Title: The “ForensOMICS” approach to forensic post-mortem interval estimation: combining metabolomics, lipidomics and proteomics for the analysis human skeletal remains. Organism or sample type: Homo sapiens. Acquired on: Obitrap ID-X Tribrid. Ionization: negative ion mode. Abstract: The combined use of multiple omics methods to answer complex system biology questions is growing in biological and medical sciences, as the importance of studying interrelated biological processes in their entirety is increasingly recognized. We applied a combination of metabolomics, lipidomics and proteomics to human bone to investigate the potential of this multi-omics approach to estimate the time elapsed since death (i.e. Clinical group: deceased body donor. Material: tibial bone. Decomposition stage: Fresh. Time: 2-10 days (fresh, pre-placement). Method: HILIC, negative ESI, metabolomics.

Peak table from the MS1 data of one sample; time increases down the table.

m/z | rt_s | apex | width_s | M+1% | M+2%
611.432 | 115 | 3.3e4 | 7 | - | -
355.174 | 115 | 3.2e4 | 6 | - | -
657.456 | 116 | 1.2e5 | 6 | 46 | -
615.459 | 116 | 1.1e5 | 9 | 46 | -
407.289 | 116 | 7.6e4 | 5 | - | -
607.455 | 116 | 7.2e4 | 12 | - | -
511.078 | 116 | 6.6e4 | 5 | - | -
621.416 | 116 | 5.4e4 | 7 | 43 | -
619.365 | 116 | 4.0e4 | 6 | - | -
433.010 | 116 | 7.0e4 | 11 | 33 | -
480.278 | 116 | 5.2e4 | 12 | - | -
609.470 | 116 | 4.8e4 | 11 | 49 | -
700.541 | 116 | 4.1e4 | 5 | - | -
389.074 | 116 | 3.5e4 | 5 | - | -
446.211 | 116 | 3.5e4 | 5 | - | -
435.080 | 116 | 3.0e4 | 5 | - | -
590.335 | 116 | 2.9e4 | 4 | - | -
413.228 | 117 | 7.9e4 | 11 | - | -
431.182 | 117 | 4.4e4 | 6 | - | -
504.277 | 117 | 4.4e4 | 9 | - | -
636.429 | 117 | 3.8e4 | 5 | - | -
384.252 | 117 | 3.6e4 | 6 | - | -
405.087 | 117 | 3.0e4 | 7 | - | -
445.130 | 117 | 2.8e4 | 5 | - | -
378.224 | 118 | 1.2e5 | 6 | - | -
596.378 | 118 | 4.5e4 | 6 | 51 | -
623.472 | 118 | 3.9e4 | 7 | 54 | -
540.214 | 118 | 3.0e4 | 5 | - | -
611.147 | 118 | 4.3e4 | 5 | 120 | -
472.227 | 118 | 4.3e4 | 6 | - | -
633.470 | 118 | 3.5e4 | 9 | - | -
687.370 | 118 | 3.2e4 | 5 | - | -
431.263 | 119 | 1.5e5 | 7 | 30 | -
387.284 | 119 | 1.3e5 | 6 | 21 | -
743.599 | 119 | 5.8e4 | 9 | 58 | -
665.389 | 119 | 5.2e4 | 5 | 49 | -
679.404 | 119 | 5.1e4 | 5 | - | -
491.146 | 119 | 4.9e4 | 5 | - | -
650.443 | 119 | 4.8e4 | 4 | - | -
421.028 | 119 | 4.7e4 | 6 | - | -
375.022 | 119 | 4.7e4 | 10 | - | -
386.268 | 119 | 4.7e4 | 6 | - | -
643.491 | 119 | 4.4e4 | 12 | 48 | -
637.444 | 119 | 4.2e4 | 10 | - | -
656.487 | 119 | 3.7e4 | 6 | - | -
382.227 | 119 | 3.3e4 | 5 | - | -
401.140 | 119 | 3.1e4 | 5 | - | -
733.553 | 119 | 3.0e4 | 5 | - | -
695.108 | 119 | 3.0e4 | 4 | - | -
617.474 | 119 | 1.2e5 | 6 | 47 | -
423.159 | 119 | 1.0e5 | 6 | 19 | -
553.329 | 119 | 9.4e4 | 6 | 55 | -
593.475 | 119 | 9.1e4 | 9 | 56 | -
676.459 | 119 | 8.9e4 | 4 | 43 | -
625.448 | 119 | 7.7e4 | 5 | 35 | -
507.028 | 119 | 6.7e4 | 15 | 42 | -
751.573 | 119 | 5.7e4 | 8 | 70 | -
449.211 | 119 | 5.1e4 | 15 | - | -
659.432 | 119 | 4.9e4 | 5 | - | -
559.133 | 119 | 4.6e4 | 6 | - | -
630.518 | 119 | 4.3e4 | 6 | - | -
389.229 | 119 | 3.9e4 | 8 | - | -
604.350 | 119 | 3.6e4 | 6 | - | -
679.531 | 119 | 3.4e4 | 9 | - | -
449.190 | 119 | 3.1e4 | 11 | - | -
664.457 | 119 | 2.9e4 | 5 | - | -
543.160 | 120 | 7.7e4 | 6 | 27 | -
647.429 | 120 | 6.7e4 | 3 | - | -
667.492 | 120 | 4.9e4 | 6 | - | -
381.202 | 120 | 4.8e4 | 9 | - | -
403.137 | 120 | 3.7e4 | 5 | - | -
667.400 | 120 | 3.5e4 | 11 | - | -
357.012 | 120 | 3.2e4 | 10 | - | -
557.262 | 120 | 3.0e4 | 4 | - | -
715.418 | 120 | 2.8e4 | 3 | - | -
475.172 | 120 | 1.5e5 | 6 | - | -
521.080 | 120 | 1.4e5 | 6 | 42 | 30
452.276 | 120 | 1.3e5 | 5 | 31 | -
455.263 | 120 | 1.0e5 | 9 | - | -
785.558 | 120 | 7.6e4 | 6 | 38 | -
497.026 | 120 | 7.3e4 | 9 | 39 | -
729.433 | 120 | 6.8e4 | 6 | - | -
668.526 | 120 | 6.2e4 | 5 | - | -
413.252 | 120 | 5.4e4 | 8 | - | -
610.502 | 120 | 5.3e4 | 4 | - | -
701.387 | 120 | 5.0e4 | 5 | 43 | -
354.217 | 120 | 4.6e4 | 12 | - | -
658.500 | 120 | 4.4e4 | 3 | - | -
797.419 | 120 | 4.3e4 | 3 | - | -
535.167 | 120 | 4.3e4 | 8 | - | -
638.334 | 120 | 4.3e4 | 6 | - | -
524.248 | 120 | 4.0e4 | 5 | - | -
675.483 | 120 | 3.8e4 | 3 | - | -
685.523 | 120 | 3.4e4 | 3 | - | -
739.129 | 120 | 3.2e4 | 5 | - | -
539.091 | 120 | 2.9e4 | 3 | - | -
585.341 | 120 | 2.8e4 | 3 | - | -
636.518 | 121 | 1.2e5 | 5 | 38 | -
635.484 | 121 | 1.1e5 | 5 | 43 | -
641.475 | 121 | 1.1e5 | 9 | - | -
